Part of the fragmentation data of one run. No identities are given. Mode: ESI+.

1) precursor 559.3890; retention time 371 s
270.1870|39%
271.1875|9%
272.2022|100%
273.2048|13%
284.2030|5%
286.1776|9%
287.1830|6%
288.1970|85%
289.1994|18%
437.1899|4%

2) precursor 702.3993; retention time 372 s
184.0708|6%
224.8785|4%
256.0866|4%
285.2025|6%
286.1817|14%
288.1968|100%
289.2006|30%
290.2086|7%
308.1756|5%
437.1953|17%

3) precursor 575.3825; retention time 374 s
99.9603|7%
272.1983|6%
285.2054|10%
286.2228|11%
288.1956|100%
289.1984|29%
291.2180|8%
300.2018|6%
301.1871|7%
306.1852|6%

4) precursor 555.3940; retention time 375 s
270.1855|34%
271.1831|5%
272.2018|100%
273.2044|10%
282.1829|5%
283.1882|4%
284.2006|73%
285.2024|18%
286.2156|5%
288.1949|41%

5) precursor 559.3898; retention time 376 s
270.1862|18%
271.1885|9%
272.2014|100%
273.2042|26%
274.1827|3%
274.2077|4%
286.2148|4%
288.1959|78%
289.1993|19%

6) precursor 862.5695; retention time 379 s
63.0805|6%
185.1593|6%
283.0134|6%
284.1996|10%
288.1649|6%
288.1968|100%
289.2007|28%
290.2009|13%
427.2125|6%
575.3915|6%

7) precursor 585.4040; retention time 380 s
205.0874|11%
220.8930|11%
261.1857|12%
288.1971|100%
289.2000|26%
296.1997|27%
298.2165|72%
299.2188|13%
301.2087|12%
582.3378|16%

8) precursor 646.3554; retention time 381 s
162.0774|46%
313.2762|100%
314.2777|59%
315.1041|40%
315.1490|21%
353.2315|66%
403.0518|19%
499.2805|30%
503.2455|20%
646.3464|32%

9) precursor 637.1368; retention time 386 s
175.0627|23%
260.1655|40%
261.1714|20%
274.9350|19%
276.9311|27%
289.0143|23%
294.9430|35%
333.9912|27%
536.0925|100%
537.0906|53%

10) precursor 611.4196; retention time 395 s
265.1393|8%
282.2779|9%
296.1992|17%
297.2077|9%
298.2159|93%
298.2648|9%
299.2227|16%
314.2099|100%
315.2146|22%
477.1841|9%

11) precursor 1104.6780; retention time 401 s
313.2758|24%
315.2760|7%
436.2848|18%
437.2780|7%
450.2953|5%
454.2936|100%
455.2930|18%
583.3460|6%
673.3772|10%
675.4232|5%

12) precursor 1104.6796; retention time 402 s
313.2732|30%
314.2756|10%
436.2870|19%
437.2834|5%
454.2924|100%
455.2969|18%
456.2971|11%
673.3879|6%
674.3837|5%
675.3750|6%

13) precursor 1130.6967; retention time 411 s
308.2964|7%
339.2892|28%
340.2912|14%
462.2965|16%
480.3089|100%
480.4061|5%
481.3109|37%
482.3121|8%
484.2406|5%
674.3915|6%

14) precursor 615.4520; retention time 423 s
165.0392|4%
293.2061|7%
298.2173|10%
300.2332|64%
301.2351|20%
305.2095|5%
314.2108|6%
316.2268|100%
317.2303|30%
322.2719|5%

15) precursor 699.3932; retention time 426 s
172.1422|26%
184.0721|31%
219.0985|24%
259.0570|18%
315.1038|24%
315.1594|19%
316.2296|30%
407.2791|83%
503.2429|20%
699.3912|100%

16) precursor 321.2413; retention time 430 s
156.0804|30%
159.0669|36%
172.0767|94%
184.0766|70%
185.0826|33%
198.0927|100%
199.1003|30%
210.0890|38%
211.0950|65%
224.1034|25%

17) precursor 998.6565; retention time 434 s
297.1581|14%
308.1655|11%
353.3078|26%
354.3053|16%
476.3153|15%
477.3208|13%
494.3264|100%
495.3227|27%
505.1882|12%
700.3839|11%

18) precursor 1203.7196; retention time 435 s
171.1379|15%
294.1207|9%
386.3048|11%
527.3159|72%
528.3223|23%
529.3138|11%
699.3925|100%
700.3962|52%
701.3925|17%
702.4133|9%

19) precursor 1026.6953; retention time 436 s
171.1403|11%
189.1476|11%
359.2812|59%
360.2867|14%
505.3304|16%
522.3599|10%
527.3184|100%
528.3306|15%
685.1273|10%
699.3946|18%

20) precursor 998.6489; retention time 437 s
353.3051|36%
354.3052|15%
433.2755|11%
476.3150|14%
477.3200|9%
494.3242|100%
495.3266|32%
496.3292|10%
497.3289|9%
528.3218|7%

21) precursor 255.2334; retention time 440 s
85.9118|14%
95.0875|10%
168.0666|10%
175.0614|23%
186.0543|100%
188.0746|10%
188.1141|11%
200.1087|13%
207.1223|12%
214.0928|12%

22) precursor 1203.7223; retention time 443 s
171.1346|8%
189.1477|8%
385.2982|15%
386.2990|13%
387.3094|7%
527.3236|38%
528.3279|8%
699.3932|100%
700.3955|44%
701.4028|19%

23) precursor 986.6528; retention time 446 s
341.3047|36%
342.3087|15%
421.2781|8%
464.3103|14%
465.3189|16%
482.3258|100%
483.3275|33%
484.3260|8%
527.3170|8%
701.4062|14%

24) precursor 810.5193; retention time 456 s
86.0981|17%
125.0020|9%
132.1025|70%
184.0731|100%
193.0898|9%
199.1706|15%
207.9960|12%
293.1276|10%
387.3117|20%
424.2518|9%

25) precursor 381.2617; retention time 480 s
86.0685|18%
86.0980|19%
96.0834|20%
125.1063|19%
129.0489|19%
139.0394|20%
139.1138|28%
148.1135|26%
194.1223|25%
379.3113|100%

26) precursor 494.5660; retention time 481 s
85.1011|15%
104.1048|11%
126.1022|12%
149.0998|13%
193.1641|11%
217.0952|11%
242.2945|12%
244.1535|11%
492.5431|13%
494.5651|100%

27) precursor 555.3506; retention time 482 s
184.0761|20%
204.1176|21%
211.1336|29%
212.1357|23%
239.1634|18%
270.3156|24%
357.1875|26%
369.3310|19%
409.2880|44%
555.3519|100%

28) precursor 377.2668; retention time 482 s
93.0734|87%
113.0618|80%
147.1642|82%
181.0705|91%
182.0830|93%
193.0535|100%
216.9991|76%
265.2751|75%
322.0461|82%
375.2372|88%

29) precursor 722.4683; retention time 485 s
86.0997|15%
95.0855|16%
124.0921|16%
135.1183|16%
153.1299|17%
179.1437|25%
181.1613|25%
184.0748|100%
199.1692|21%
364.3009|15%

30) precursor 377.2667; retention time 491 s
85.1030|20%
159.0663|28%
172.0759|100%
186.0921|24%
264.2737|17%
271.1941|18%
296.2025|23%
337.2072|20%
338.2922|17%
347.2574|17%

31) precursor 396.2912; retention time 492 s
128.0519|17%
159.0705|29%
160.0745|15%
172.0755|38%
175.0620|39%
184.0825|19%
264.2737|19%
284.2020|19%
298.2735|19%
396.2928|100%

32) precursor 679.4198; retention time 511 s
163.1092|11%
301.1391|10%
349.2749|15%
350.2701|16%
351.2134|14%
351.2517|25%
353.2697|17%
378.2816|10%
415.1694|12%
679.4240|100%

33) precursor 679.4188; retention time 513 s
183.1282|8%
184.0768|29%
268.1290|13%
325.2544|8%
336.0001|9%
351.2580|9%
391.2270|9%
406.3188|9%
474.2447|8%
679.4170|100%

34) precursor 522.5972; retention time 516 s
91.9091|12%
101.0965|13%
111.0795|12%
118.0967|12%
122.0787|11%
151.0797|12%
182.1608|12%
288.2036|20%
482.5443|12%
522.5966|100%

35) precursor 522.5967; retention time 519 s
109.0733|8%
121.0990|9%
145.0475|9%
147.1210|8%
158.0613|9%
184.0737|12%
261.1121|8%
342.1752|9%
348.3438|8%
522.5964|100%

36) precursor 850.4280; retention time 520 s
184.0728|42%
645.5913|13%
661.6157|35%
662.6176|25%
663.6284|19%
670.6240|14%
794.6083|15%
823.1990|14%
848.4091|16%
850.4263|100%

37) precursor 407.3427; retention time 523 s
93.0716|9%
124.9995|12%
153.1294|8%
178.1349|9%
182.0830|20%
184.0750|22%
264.2652|17%
288.6833|8%
359.2937|8%
407.3423|100%

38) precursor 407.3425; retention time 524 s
107.0852|8%
123.0781|9%
124.9998|10%
135.1133|7%
171.0045|8%
184.0751|28%
194.0799|7%
264.2689|13%
391.3187|8%
407.3440|100%

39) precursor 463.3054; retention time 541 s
83.0543|35%
121.0706|31%
124.0946|30%
125.0708|30%
183.0153|36%
242.2565|30%
460.4166|30%
461.3178|61%
461.3644|33%
463.3038|100%

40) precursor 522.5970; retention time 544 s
121.1033|4%
126.0710|5%
184.0749|8%
195.1780|4%
216.1035|4%
256.2746|4%
270.3158|7%
381.3316|6%
520.3756|4%
522.5970|100%

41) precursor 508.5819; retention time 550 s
86.0998|14%
99.1176|12%
105.0704|12%
162.8504|12%
181.8900|12%
254.2830|25%
268.3013|20%
282.3137|21%
492.5548|24%
508.5838|100%

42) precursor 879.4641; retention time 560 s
166.0880|25%
305.9835|68%
494.5725|30%
577.5120|26%
578.5328|40%
603.5341|27%
782.5667|26%
876.4409|43%
877.4694|34%
879.4576|100%

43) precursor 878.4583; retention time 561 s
104.1046|12%
305.9807|22%
351.2688|12%
543.4937|17%
575.5114|13%
578.2520|20%
673.6026|14%
874.4337|13%
876.4475|15%
878.4562|100%

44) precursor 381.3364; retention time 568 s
95.0920|44%
107.0876|47%
131.0954|48%
147.1171|51%
159.0666|100%
172.0745|93%
175.1496|61%
184.0731|76%
214.2561|61%
264.2673|90%

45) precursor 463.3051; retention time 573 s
95.0885|15%
98.9871|14%
114.0673|18%
228.2283|17%
242.2504|29%
242.2900|23%
351.1774|17%
417.3250|17%
417.3618|18%
463.3065|100%

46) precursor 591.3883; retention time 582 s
104.1096|13%
121.0616|12%
137.0936|12%
184.0713|21%
260.1665|14%
286.1823|15%
307.2689|14%
393.2028|11%
408.3363|11%
591.3883|100%

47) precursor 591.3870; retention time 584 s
97.0994|11%
101.0686|10%
135.1132|11%
384.3450|11%
452.7464|21%
479.2577|29%
480.2650|14%
589.4001|12%
589.4358|11%
591.3890|100%

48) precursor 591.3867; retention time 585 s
86.0960|10%
234.1594|8%
288.2099|11%
355.3939|7%
401.4120|7%
452.7420|9%
479.2596|18%
589.4426|8%
589.4951|10%
591.3840|100%

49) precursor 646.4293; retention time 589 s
158.0236|11%
225.1021|12%
262.1474|13%
264.2709|17%
305.2060|14%
584.4044|11%
586.4132|14%
587.4160|13%
589.3649|13%
646.4304|100%

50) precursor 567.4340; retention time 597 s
175.1102|17%
202.1206|71%
220.1319|15%
230.1206|12%
248.1292|100%
249.1315|21%
266.1401|36%
425.4019|15%
426.3978|15%
564.6024|12%

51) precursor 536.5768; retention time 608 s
101.0713|11%
254.2850|8%
264.2699|9%
268.2970|7%
270.3210|8%
282.3106|15%
284.2935|14%
376.2123|7%
534.5568|9%
536.5770|100%

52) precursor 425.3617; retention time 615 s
95.0495|7%
97.1032|6%
109.0710|7%
109.1042|14%
119.0924|6%
123.1153|9%
149.0268|7%
197.1964|7%
334.2746|6%
425.3597|100%

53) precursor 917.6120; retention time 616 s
415.1761|58%
471.2395|70%
472.2419|39%
527.3015|100%
528.3046|44%
637.3011|32%
638.3009|27%
676.3536|28%
693.3627|39%
731.4188|45%

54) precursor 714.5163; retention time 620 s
184.0694|12%
184.0857|8%
251.0934|9%
260.1562|11%
308.2894|9%
325.1626|13%
475.3913|8%
575.5040|16%
577.5181|100%
578.5189|9%

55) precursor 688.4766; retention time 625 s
205.0842|14%
251.0926|53%
252.0983|15%
269.1018|44%
308.1503|20%
628.4506|20%
629.4572|19%
631.4202|15%
686.4604|21%
688.4739|100%

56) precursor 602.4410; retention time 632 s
151.0738|18%
179.0695|15%
207.0642|47%
225.0790|62%
226.0828|17%
281.1402|24%
490.3205|37%
545.3891|17%
600.4212|15%
602.4398|100%

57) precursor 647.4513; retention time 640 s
105.0725|11%
123.0559|11%
166.0881|9%
535.3235|16%
535.3875|11%
536.3261|18%
587.4290|10%
607.3193|9%
645.5969|15%
647.4485|100%

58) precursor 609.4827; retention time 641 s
132.1032|16%
159.1264|21%
204.1375|100%
237.2178|15%
248.1258|16%
260.1661|21%
276.1245|49%
277.1282|21%
438.3906|18%
453.3542|16%

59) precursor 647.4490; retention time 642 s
158.1060|8%
167.0988|9%
264.2692|11%
282.2855|11%
286.1183|8%
295.1768|8%
352.2982|9%
517.3114|8%
535.3207|28%
647.4509|100%

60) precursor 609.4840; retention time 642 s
204.1356|70%
205.1410|29%
248.1284|32%
260.1638|32%
276.1229|100%
277.1259|23%
282.3152|22%
344.3336|18%
367.1141|19%
607.4432|22%

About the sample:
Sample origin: Pseudomonas aeruginosa
Instrument: maXis
Study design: Pseudomonas aeruginosa strains were grown as cultures with or without bicarbonate, and the agar medium was sampled at positions through its depth and width (3D sectioning) for metabolomics. The design compares several strains (PAO1, PA14, and two cystic fibrosis isolates) with and without bicarbonate, along with medium controls.
Strain: PACF09
Treatment: no bicarbonate (control)
Dataset: Bicarbonate and Pseudomonas 3D
MassIVE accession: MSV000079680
